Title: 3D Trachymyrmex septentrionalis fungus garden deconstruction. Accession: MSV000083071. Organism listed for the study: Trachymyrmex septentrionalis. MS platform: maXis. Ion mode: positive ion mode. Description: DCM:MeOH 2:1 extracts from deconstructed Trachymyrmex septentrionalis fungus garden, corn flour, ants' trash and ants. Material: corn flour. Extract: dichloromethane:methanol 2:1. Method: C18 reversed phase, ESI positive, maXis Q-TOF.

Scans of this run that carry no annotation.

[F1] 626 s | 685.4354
685.4349 | 100; 615.4970 | 43; 616.4991 | 22; 617.5020 | 4; 325.2088 | 1

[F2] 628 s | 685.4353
685.4352 | 100; 615.4973 | 42; 616.5007 | 20; 617.5002 | 5; 615.3824 | 1; 645.4935 | 1

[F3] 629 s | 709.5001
641.5108 | 100; 642.5145 | 46; 495.2632 | 17; 607.3907 | 15; 551.3287 | 12; 643.5140 | 11; 663.4470 | 9; 608.3981 | 4; 552.3353 | 4; 439.1949 | 4

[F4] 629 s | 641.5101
641.5146 | 100; 137.0999 | 7; 311.2935 | 6; 505.4481 | 6; 507.3979 | 5; 513.2278 | 5; 319.1077 | 5; 231.2223 | 4; 310.3059 | 4; 639.4002 | 4

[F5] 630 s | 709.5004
641.5109 | 100; 642.5129 | 40; 551.3245 | 18; 495.2620 | 16; 607.3895 | 12; 643.5195 | 11; 496.2733 | 8; 439.1985 | 5; 552.3347 | 5; 663.4548 | 5

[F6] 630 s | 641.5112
638.5968 | 100; 270.0656 | 99; 111.0977 | 95; 577.4526 | 81; 338.3863 | 80; 121.1017 | 79; 295.0496 | 77; 344.3455 | 75; 541.4457 | 75; 327.3353 | 73

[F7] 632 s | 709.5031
551.3228 | 100; 641.5163 | 80; 495.2655 | 67; 607.3917 | 65; 642.5106 | 45; 552.3287 | 41; 608.3935 | 40; 496.2620 | 27; 663.4594 | 23; 439.2043 | 22

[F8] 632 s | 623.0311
620.7037 | 100; 623.0314 | 56; 540.0059 | 56; 477.9857 | 28; 558.0106 | 15; 393.9712 | 14; 455.9880 | 13; 331.9565 | 13; 300.3224 | 12; 475.9926 | 12

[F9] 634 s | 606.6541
606.6544 | 100; 296.3305 | 23; 329.2428 | 15; 352.3902 | 15; 312.3662 | 8; 328.3573 | 7; 356.3887 | 7; 340.3936 | 6; 284.3309 | 6; 298.3134 | 6

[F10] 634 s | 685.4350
685.4353 | 100; 615.4925 | 50; 616.4962 | 20; 617.4960 | 5; 505.3336 | 4; 313.2727 | 3; 683.5624 | 2; 506.3559 | 2; 323.1431 | 2; 615.5643 | 2

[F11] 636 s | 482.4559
480.5484 | 100; 482.4497 | 19; 370.3318 | 14; 256.3021 | 12; 282.3164 | 9; 336.3589 | 8; 109.1040 | 8; 338.3786 | 8; 163.0657 | 6; 183.1723 | 5

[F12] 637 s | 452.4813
452.4803 | 100; 450.4705 | 17; 200.1982 | 14; 450.2488 | 9; 257.2992 | 7; 434.4706 | 6; 114.9642 | 6; 240.1643 | 6; 183.1189 | 6; 338.3324 | 5
